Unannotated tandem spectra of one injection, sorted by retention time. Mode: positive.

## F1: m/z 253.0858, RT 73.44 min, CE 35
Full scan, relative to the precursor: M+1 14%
strong (>30%): 151.0104
medium (5-30%): 128.9902 197.1330 225.1651 238.1434
weak (<5%): 152.0251 166.9686 179.0801 239.0724

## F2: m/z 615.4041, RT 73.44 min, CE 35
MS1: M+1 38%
strong (>30%): 523.4205 524.4459 597.4554 598.4219
medium (5-30%): 207.2074 221.1082 236.9201 287.3564 389.2769 390.4730 505.4260 510.5233 557.4981 558.5020 579.5462 580.5840
weak (<5%): 209.0709 222.1501 233.1543 235.0893 331.2138 364.4022 377.3797 417.9464 506.4504 509.2909 542.5804 562.4913

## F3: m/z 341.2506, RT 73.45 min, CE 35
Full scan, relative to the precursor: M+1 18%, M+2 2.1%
strong (>30%): 323.2549
weak (<5%): 109.0844 121.0046 135.0388 149.1172 247.2445 313.3268

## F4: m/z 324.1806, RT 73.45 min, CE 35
strong (>30%): 268.1463
medium (5-30%): 100.0005 306.3131
weak (<5%): 153.9859 212.1079 305.3026

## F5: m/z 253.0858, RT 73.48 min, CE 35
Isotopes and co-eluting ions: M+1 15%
strong (>30%): 151.0160
medium (5-30%): 128.9050 225.1382 238.1439
weak (<5%): 151.9490 167.0237 169.0798 185.2035 197.0906 239.1490

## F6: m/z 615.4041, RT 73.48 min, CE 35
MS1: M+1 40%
strong (>30%): 523.4254 597.4299
medium (5-30%): 221.0983 505.4212 509.3968 557.5671 579.5305
weak (<5%): 207.1109 209.1553 233.1534 235.1613 237.1290 247.1261 273.2808 285.2172 287.2202 313.2760 323.3460 363.4055 373.3174 375.3448 389.3462 411.4255 417.4407 429.4943 457.3845 465.5289 541.6177

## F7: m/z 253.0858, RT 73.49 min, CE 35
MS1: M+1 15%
strong (>30%): 151.0356
medium (5-30%): 129.0197 197.1806 238.2251

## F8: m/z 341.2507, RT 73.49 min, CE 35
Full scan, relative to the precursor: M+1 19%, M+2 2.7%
strong (>30%): 323.2604
medium (5-30%): 247.2681
weak (<5%): 120.9779 134.9557 149.1136 231.1350 245.2356 305.3293 322.3436

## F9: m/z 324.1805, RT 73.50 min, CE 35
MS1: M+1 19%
strong (>30%): 268.2094
medium (5-30%): 99.8930 306.3261
weak (<5%): 154.0288 212.0582

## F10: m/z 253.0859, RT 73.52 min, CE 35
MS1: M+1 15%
strong (>30%): 150.9368
medium (5-30%): 128.9634 167.0238 197.1137 225.1585 238.1666
weak (<5%): 151.9091 169.0438 185.0785 239.1213

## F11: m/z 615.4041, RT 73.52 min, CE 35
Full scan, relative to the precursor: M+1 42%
strong (>30%): 523.4732 597.4604
medium (5-30%): 221.2014 389.2985 505.4966 509.5316 541.4943 557.5064 579.4554
weak (<5%): 203.1128 207.2234 209.2170 235.2220 247.2852 273.1217 287.2228 289.2615 363.2901 377.3785 387.3270 407.4106 411.3467 417.4233 429.3905 457.4684 465.3762

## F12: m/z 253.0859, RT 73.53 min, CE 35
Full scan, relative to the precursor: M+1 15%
strong (>30%): 151.0338
medium (5-30%): 129.0762 197.1273 225.1836 238.1364
weak (<5%): 152.0375

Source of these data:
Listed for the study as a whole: Petroselinum crispum, blank sample
Mass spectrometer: LTQ-FT (Thermo Fisher Scientific)
Sample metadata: treatment: cultivation shelf grown; organism: Petroselinum crispum; cultivar: Paramount
Title: LC-MS analysis of parsley
Repository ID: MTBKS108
